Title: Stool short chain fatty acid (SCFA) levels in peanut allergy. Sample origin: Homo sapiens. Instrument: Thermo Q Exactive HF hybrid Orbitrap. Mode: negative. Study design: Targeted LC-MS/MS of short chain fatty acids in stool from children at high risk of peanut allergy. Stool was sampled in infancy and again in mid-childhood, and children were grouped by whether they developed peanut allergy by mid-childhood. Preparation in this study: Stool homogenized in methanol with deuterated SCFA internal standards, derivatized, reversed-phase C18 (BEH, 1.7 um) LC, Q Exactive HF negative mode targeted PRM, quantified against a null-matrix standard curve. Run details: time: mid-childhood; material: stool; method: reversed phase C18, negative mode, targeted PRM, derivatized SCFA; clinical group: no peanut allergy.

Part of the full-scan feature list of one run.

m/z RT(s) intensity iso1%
263.8557 249 9.4e3 -
181.8993 249 7.2e3 -
379.8213 250 1.3e4 -
226.8977 250 1.2e4 -
216.8717 250 1.1e4 -
247.8852 250 9.0e3 -
266.9241 250 8.0e3 -
156.9868 250 7.5e3 -
213.8872 250 2.0e4 -
237.9076 250 9.4e3 -
316.8491 250 8.8e3 -
242.8873 250 8.2e3 -
236.8778 250 2.5e4 -
267.8872 250 1.3e4 -
266.8730 250 1.1e4 -
181.9466 250 1.0e4 -
191.0190 250 9.6e3 -
301.8049 250 7.8e3 -
314.8510 251 1.7e4 -
193.8151 251 1.5e4 -
287.9164 251 7.6e3 -
210.9496 251 7.0e3 -
160.9173 251 8.5e3 -
266.8549 251 7.9e3 -
265.8866 251 7.5e3 -
264.9096 251 9.9e3 -
255.8819 251 6.8e3 -
397.8263 251 8.5e3 -
186.9335 251 7.3e3 -
268.8687 251 6.8e3 -
355.8623 252 2.2e4 -
307.8908 252 1.7e4 -
363.8699 252 8.2e3 -
355.8939 252 8.2e3 -
185.0062 252 7.8e3 -
209.9292 252 7.5e3 -
224.9212 252 2.9e4 -
273.9236 252 1.0e4 -
216.9092 252 8.7e3 -
181.9314 252 8.4e3 -
202.9286 252 7.6e3 -
273.8848 252 7.5e3 -
175.8866 253 1.2e4 -
194.9461 253 8.9e3 -
177.9403 253 8.2e3 -
159.1019 253 7.1e3 -
261.9200 253 7.9e3 -
150.8887 253 7.6e3 -
310.1161 253 7.5e3 -
346.8022 253 6.4e3 -
263.1152 253 1.8e4 -
171.9463 253 1.5e4 -
159.9383 253 6.9e3 -
286.9084 253 2.7e4 -
337.8893 253 1.2e4 -
174.9966 253 8.6e3 -
211.9079 253 7.1e3 -
312.8339 253 6.4e3 -
235.9905 254 2.5e4 -
406.2577 254 2.4e4 -
207.9842 254 1.7e4 -
235.8638 254 1.0e4 -
301.9346 254 9.4e3 -
433.8719 254 8.9e3 -
237.8711 254 7.6e3 -
225.0618 254 6.1e3 -
420.8417 254 3.3e4 -
399.9203 254 1.5e4 -
231.8632 254 1.2e4 -
255.8819 254 8.4e3 -
185.8778 254 7.9e3 -
242.8873 254 7.7e3 -
166.9072 254 6.9e3 -
157.9305 254 5.6e3 -
212.9106 254 5.6e3 -
279.9549 254 2.9e4 -
424.8187 254 1.6e4 -
319.1163 254 1.5e4 -
410.8129 254 9.8e3 -
239.8872 254 9.6e3 -
194.9267 254 8.8e3 -
200.8897 254 8.3e3 -
369.8614 254 6.2e3 -
403.8788 255 1.2e4 -
199.9359 255 7.9e3 -
225.8460 255 7.0e3 -
387.8343 255 6.5e3 -
267.0100 255 6.1e3 -
324.8824 255 5.7e3 -
321.9119 255 9.9e3 -
173.9957 255 7.8e3 -
276.9223 255 7.2e3 -
299.8416 255 7.1e3 -
174.8279 255 6.6e3 -
272.9250 255 6.4e3 -
235.8611 255 2.4e4 -
223.9021 255 2.4e4 -
183.9127 255 1.1e4 -
174.9290 255 9.3e3 -
255.8578 255 6.7e3 -
320.9040 255 8.7e3 -
215.9047 255 8.5e3 -
332.8471 255 8.1e3 -
155.0454 255 7.9e3 -
273.8848 255 6.1e3 -
199.0469 255 6.0e3 -
333.8986 256 1.3e4 -
251.9599 256 7.2e3 -
160.9166 256 6.5e3 -
207.7829 256 5.9e3 -
342.8251 256 2.3e4 -
291.8653 256 2.3e4 -
332.9324 256 9.6e3 -
341.9060 256 8.5e3 -
276.8797 256 7.5e3 -
200.9328 256 7.3e3 -
233.9124 256 7.2e3 -
214.8592 256 7.0e3 -
377.8580 256 6.3e3 -
227.9667 256 8.1e3 -
166.8939 256 6.9e3 -
175.9411 256 6.1e3 -
240.8708 257 1.0e4 -
375.8627 257 7.6e3 -
222.9155 257 6.5e3 -
185.0814 257 5.5e3 -
283.9135 257 2.6e4 -
359.8716 257 9.8e3 -
273.0171 257 7.0e3 -
254.0784 257 6.0e3 -
157.9304 257 6.3e3 -
218.9470 257 5.5e3 -
180.9229 257 2.0e4 -
369.9061 257 7.4e3 -
297.9008 257 6.9e3 -
266.8729 257 6.1e3 -
269.9819 257 5.6e3 -
231.8537 258 1.4e4 -
175.9681 258 8.2e3 -
227.9013 258 7.0e3 -
255.9185 258 6.7e3 -
183.9126 258 5.7e3 -
190.9210 258 5.4e3 -
309.8703 258 2.6e4 -
281.0894 258 1.1e4 -
344.8223 258 8.6e3 -
358.8106 258 7.8e3 -
377.8674 258 6.1e3 -
255.9513 258 6.9e3 -
202.9286 258 6.6e3 -
285.9271 258 6.3e3 -
173.0813 258 5.9e3 -
333.9296 258 5.5e3 -
207.8897 258 5.4e3 -
339.9086 258 2.0e4 -
180.9228 258 2.0e4 -
488.8292 258 1.3e4 -
191.0193 258 1.0e4 -
235.9623 258 8.0e3 -
281.9144 258 6.7e3 -
171.0268 258 6.4e3 -
343.8938 259 7.3e3 -
266.9241 259 6.5e3 -
282.9538 259 2.0e4 -
429.8601 259 7.5e3 -
332.8472 259 7.2e3 -
188.9071 259 7.0e3 -
342.8436 259 6.5e3 -
350.8587 259 2.1e4 -
358.8201 259 9.7e3 -
230.9136 259 6.9e3 -
194.9326 259 6.9e3 -
225.0617 259 6.6e3 -
282.9500 259 2.8e4 -
238.8701 259 8.6e3 -
247.8848 259 8.5e3 -
273.8848 259 5.9e3 -
323.9009 260 9.7e3 -
276.8797 260 7.7e3 -
174.8281 260 7.3e3 -
261.9199 260 7.2e3 -
369.9060 260 6.7e3 -
377.8580 260 5.5e3 -
223.9020 260 2.4e4 -
173.0813 260 7.3e3 -
273.0171 260 6.7e3 -
266.8730 260 6.3e3 -
220.9499 260 6.0e3 -
211.9922 260 6.9e3 -
416.8473 260 5.8e3 -
283.9296 261 9.4e3 -
233.9124 261 5.5e3 -
287.0888 261 6.8e3 -
225.0075 261 6.8e3 -
324.8825 261 5.8e3 -
351.9011 261 5.8e3 -
333.9299 261 5.7e3 -
234.8721 261 5.4e3 -
173.9957 261 7.1e3 -
182.9767 261 6.7e3 -
291.0077 261 5.7e3 -
346.8022 261 7.4e3 -
256.8897 262 7.4e3 -
157.9305 262 6.0e3 -
222.9156 262 7.3e3 -
288.9368 262 6.5e3 -
233.9125 262 6.1e3 -
188.9511 262 5.6e3 -
179.0344 262 5.6e3 -
267.9531 262 6.5e3 -
255.9185 262 6.3e3 -
266.8510 262 5.5e3 -
211.9142 263 7.1e3 -
168.9804 263 6.4e3 -
289.8906 263 6.2e3 -
214.8921 263 6.0e3 -
162.9328 263 5.7e3 -
334.8809 263 5.4e3 -
202.9970 263 5.4e3 -
207.8778 263 1.5e4 -
249.9639 263 9.2e3 -
209.9292 263 6.3e3 -
369.8615 263 6.2e3 -
205.7872 263 5.7e3 -
174.8282 263 6.7e3 -
181.9169 263 6.0e3 -
276.9222 263 6.0e3 -
235.9888 264 2.1e4 -
358.8106 264 7.3e3 -
159.8860 264 6.9e3 -
216.9092 264 6.8e3 -
188.9071 264 6.4e3 -
200.9329 264 6.2e3 -
186.9335 264 6.0e3 -
207.9855 264 1.1e4 -
259.8825 264 7.9e3 -
190.9209 264 6.0e3 -
285.9270 264 5.9e3 -
235.8619 264 2.5e4 -
223.9020 264 2.3e4 -
242.8747 264 9.7e3 -
225.8460 264 6.1e3 -
163.0393 264 6.1e3 -
169.9068 264 5.9e3 -
266.8730 264 5.5e3 -
330.8391 265 7.5e3 -
227.9013 265 6.9e3 -
243.8783 265 5.7e3 -
312.0842 265 8.5e3 -
255.8819 265 7.3e3 -
492.8063 265 6.1e3 -
283.9471 265 1.6e4 -
198.9222 265 1.4e4 -
420.8601 265 1.2e4 -
255.9511 265 6.2e3 -
261.9199 265 5.7e3 -
377.8674 265 5.5e3 -
287.9062 266 2.2e4 -
174.9971 266 8.1e3 -
239.8968 266 7.2e3 -
194.9267 266 6.7e3 -
210.9401 266 6.6e3 -
287.9129 266 6.5e3 -
237.9075 266 9.2e3 -
261.8798 266 7.3e3 -
387.8757 266 5.9e3 -
160.9158 266 5.8e3 -
356.8310 266 3.2e4 -
219.9310 266 1.2e4 -
342.8436 266 8.5e3 -
298.9404 266 7.7e3 -
233.9124 266 6.6e3 -
228.9028 266 6.2e3 -
188.9511 266 5.9e3 -
253.8269 267 6.9e3 -
276.8797 267 6.8e3 -
285.0006 267 6.8e3 -
200.8896 267 6.0e3 -
320.8646 267 5.9e3 -
211.9180 267 5.8e3 -
295.1050 267 2.6e4 -
283.9544 267 9.0e3 -
369.8615 267 6.3e3 -
268.8687 267 6.0e3 -
161.9250 267 6.0e3 -
317.9454 267 9.4e3 -
272.9213 267 8.9e3 -
212.9106 267 7.7e3 -
218.8664 267 6.4e3 -
351.9012 267 6.4e3 -
155.9307 267 1.3e4 -
200.9328 267 6.8e3 -
199.0469 267 6.6e3 -
202.9286 268 7.9e3 -
273.0171 268 7.7e3 -
291.0077 268 7.4e3 -
236.9991 268 6.2e3 -
222.8990 268 6.0e3 -
286.9126 268 1.5e4 -
294.9861 268 6.5e3 -
171.0268 268 6.3e3 -
297.8463 268 5.6e3 -
209.9292 268 6.8e3 -
253.9037 268 6.6e3 -
167.0204 268 6.1e3 -
218.9341 268 5.7e3 -
200.9192 269 7.4e3 -
194.9267 269 7.1e3 -
452.9236 269 6.5e3 -
236.8575 269 5.7e3 -
359.8530 269 1.0e4 -
230.9137 269 7.3e3 -
222.9835 269 7.2e3 -
207.8775 269 1.5e4 -
160.9147 269 7.5e3 -
186.8922 269 7.1e3 -
235.8618 269 2.5e4 -
276.9224 269 7.0e3 -
175.9412 269 6.8e3 -
238.8701 269 5.9e3 -
227.9013 270 7.3e3 -
429.8602 270 6.9e3 -
177.9403 270 6.4e3 -
174.9290 270 6.3e3 -
273.8848 270 5.8e3 -
225.0076 270 2.0e4 -
240.8708 270 7.8e3 -
235.9623 270 7.5e3 -
287.9137 270 7.4e3 -
290.0236 270 6.7e3 -
374.9071 270 6.6e3 -
174.8283 270 6.8e3 -
288.9369 270 6.8e3 -
266.9241 270 6.3e3 -
173.9440 270 6.1e3 -
175.9681 270 1.0e4 -
258.8192 270 6.8e3 -
285.9271 270 6.1e3 -
411.8553 270 5.9e3 -
222.9110 271 6.8e3 -
266.0898 271 6.6e3 -
180.9230 271 2.5e4 -
242.8873 271 7.0e3 -
326.0998 271 6.4e3 -
194.9327 271 5.8e3 -
332.8471 271 5.7e3 -
181.9169 271 5.4e3 -
233.9467 271 3.2e4 -
285.0006 271 7.9e3 -
202.9181 271 6.0e3 -
259.9098 271 5.9e3 -
194.0567 271 5.8e3 -
295.8820 272 9.3e3 -
175.9239 272 6.8e3 -
369.8615 272 6.7e3 -
276.8798 272 5.5e3 -
172.0276 272 8.3e3 -
397.8264 272 7.1e3 -
253.8195 272 6.5e3 -
172.8672 272 6.4e3 -
218.9342 272 5.5e3 -
235.9886 272 1.4e4 -
191.9308 272 8.0e3 -
438.2299 273 1.6e4 -
209.9292 273 6.6e3 -
308.9983 273 6.1e3 -
277.9370 273 6.0e3 -
287.0888 273 5.6e3 -
246.9365 273 5.4e3 -
320.1004 273 1.6e4 -
194.9461 273 7.6e3 -
256.8221 273 6.3e3 -
200.9192 273 6.0e3 -
186.9335 273 6.0e3 -
293.0614 274 2.4e4 -
171.0268 274 7.2e3 -
222.9061 274 7.1e3 -
169.0500 274 6.8e3 -
225.0618 274 7.7e3 -
163.0393 274 5.9e3 -
308.9165 274 5.8e3 -
221.0041 274 5.6e3 -
292.0691 274 7.4e3 -
368.8901 274 5.6e3 -
289.8906 275 7.5e3 -
287.9165 275 6.0e3 -
200.9329 275 5.8e3 -
219.9231 275 7.0e3 -
196.0724 275 7.0e3 -
159.1019 275 5.6e3 -
181.9314 275 5.4e3 -
150.9336 275 7.3e3 -
308.8904 275 7.1e3 -
239.1289 275 6.7e3 -
273.0171 275 6.6e3 -
305.9181 276 8.8e3 -
227.9013 276 8.0e3 -
215.9047 276 7.6e3 -
207.9858 276 7.5e3 -
195.9273 276 7.3e3 -
